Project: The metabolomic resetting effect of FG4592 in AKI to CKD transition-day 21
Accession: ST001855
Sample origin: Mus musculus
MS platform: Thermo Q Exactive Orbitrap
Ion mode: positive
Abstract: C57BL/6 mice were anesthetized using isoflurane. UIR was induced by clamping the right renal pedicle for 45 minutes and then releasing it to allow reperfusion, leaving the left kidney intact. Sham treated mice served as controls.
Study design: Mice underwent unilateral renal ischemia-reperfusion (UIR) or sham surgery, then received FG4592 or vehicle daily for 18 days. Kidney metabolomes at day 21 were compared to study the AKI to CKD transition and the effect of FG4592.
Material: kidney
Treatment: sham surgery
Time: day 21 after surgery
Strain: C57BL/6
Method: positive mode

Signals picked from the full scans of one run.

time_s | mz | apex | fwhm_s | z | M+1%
835 | 330.3 | 1.4e6 | 9 | - | -
835 | 385.3 | 1.1e6 | 9 | - | -
835 | 568.3 | 1.1e6 | 11 | 1 | 38
835 | 88.1 | 8.7e5 | 93 | - | -
835 | 178.1 | 8.3e5 | 9 | - | -
835 | 198.2 | 7.0e5 | 6 | - | -
835 | 314.3 | 6.0e5 | 6 | - | -
835 | 339.3 | 4.1e5 | 14 | - | -
835 | 284.3 | 3.7e5 | 26 | - | -
835 | 237.2 | 3.1e5 | 29 | - | -
835 | 311.3 | 2.8e5 | 8 | - | -
835 | 500.3 | 2.7e5 | 6 | - | -
835 | 206.1 | 2.7e5 | 17 | - | -
835 | 539.2 | 2.5e5 | 23 | - | -
835 | 600.5 | 2.4e5 | 25 | - | -
835 | 102.1 | 1.9e5 | 11 | - | -
835 | 140.1 | 1.8e5 | 26 | - | -
836 | 167.1 | 2.8e6 | 6 | - | -
836 | 352.4 | 2.6e6 | 6 | - | -
836 | 299.3 | 1.9e6 | 6 | - | -
836 | 634.3 | 1.7e6 | 8 | 1 | 43
836 | 147.0 | 1.4e6 | 48 | - | -
836 | 281.2 | 9.2e5 | 8 | - | -
836 | 538.2 | 6.4e5 | 25 | 1 | 29
836 | 149.1 | 6.0e5 | 8 | - | -
836 | 208.1 | 3.9e5 | 9 | - | -
836 | 133.0 | 3.9e5 | 30 | - | -
836 | 663.5 | 3.1e5 | 25 | - | -
836 | 385.4 | 2.4e5 | 9 | - | -
836 | 228.2 | 2.1e5 | 29 | - | -
836 | 263.2 | 2.1e5 | 9 | - | -
836 | 149.1 | 1.8e5 | 20 | - | -
838 | 170.1 | 3.4e6 | 6 | - | -
838 | 296.2 | 3.2e6 | 54 | - | -
838 | 488.5 | 2.3e6 | 28 | 1 | 34
838 | 524.3 | 2.1e6 | 6 | - | -
838 | 142.0 | 2.0e6 | 14 | - | -
838 | 361.3 | 2.0e6 | 6 | - | -
838 | 156.0 | 1.8e6 | 18 | - | -
838 | 885.6 | 1.4e6 | 33 | - | -
838 | 814.6 | 1.2e6 | 14 | - | -
838 | 84.3 | 1.1e6 | 18 | - | -
838 | 756.6 | 8.0e5 | 40 | 1 | 49
838 | 158.1 | 7.4e5 | 6 | - | -
838 | 680.6 | 6.5e5 | 15 | - | -
838 | 374.3 | 6.3e5 | 12 | - | -
838 | 144.1 | 6.2e5 | 145 | - | -
838 | 337.3 | 5.9e5 | 6 | - | -
838 | 141.1 | 4.4e5 | 11 | - | -
838 | 708.5 | 4.4e5 | 17 | - | -
838 | 84.4 | 4.3e5 | 20 | - | -
838 | 92.7 | 4.3e5 | 20 | - | -
838 | 801.7 | 4.2e5 | 6 | - | -
838 | 710.6 | 4.1e5 | 11 | 1 | 48
838 | 716.5 | 3.8e5 | 41 | - | -
838 | 800.6 | 3.8e5 | 8 | - | -
838 | 754.5 | 3.4e5 | 41 | - | -
838 | 762.6 | 3.3e5 | 42 | - | -
838 | 144.1 | 3.3e5 | 12 | - | -
838 | 674.4 | 2.7e5 | 11 | - | -
838 | 740.5 | 2.6e5 | 41 | - | -
838 | 203.2 | 2.4e5 | 9 | - | -
838 | 901.5 | 2.2e5 | 32 | - | -
838 | 736.6 | 2.1e5 | 20 | - | -
838 | 768.6 | 2.0e5 | 20 | - | -
838 | 453.3 | 2.0e5 | 12 | - | -
838 | 690.5 | 1.9e5 | 41 | - | -
840 | 778.5 | 3.3e6 | 38 | 1 | 48
840 | 780.6 | 2.7e6 | 39 | 1 | 45
840 | 310.3 | 2.3e6 | 8 | 1 | 10
840 | 536.2 | 1.9e6 | 23 | 1 | 53
840 | 782.6 | 1.2e6 | 38 | 1 | 48
840 | 253.2 | 8.6e5 | 8 | - | -
840 | 510.4 | 4.9e5 | 14 | - | -
840 | 200.2 | 4.7e5 | 5 | - | -
840 | 91.5 | 4.0e5 | 17 | - | -
840 | 567.4 | 3.7e5 | 12 | 1 | 55
840 | 887.6 | 3.5e5 | 22 | 1 | 44
840 | 719.5 | 3.2e5 | 28 | 1 | 62
840 | 774.6 | 3.1e5 | 35 | 1 | 51
840 | 112.1 | 2.8e5 | 12 | - | -
840 | 748.6 | 2.4e5 | 18 | - | -
840 | 890.7 | 2.1e5 | 20 | - | -
840 | 306.3 | 2.0e5 | 11 | - | -
841 | 277.2 | 3.8e5 | 15 | - | -
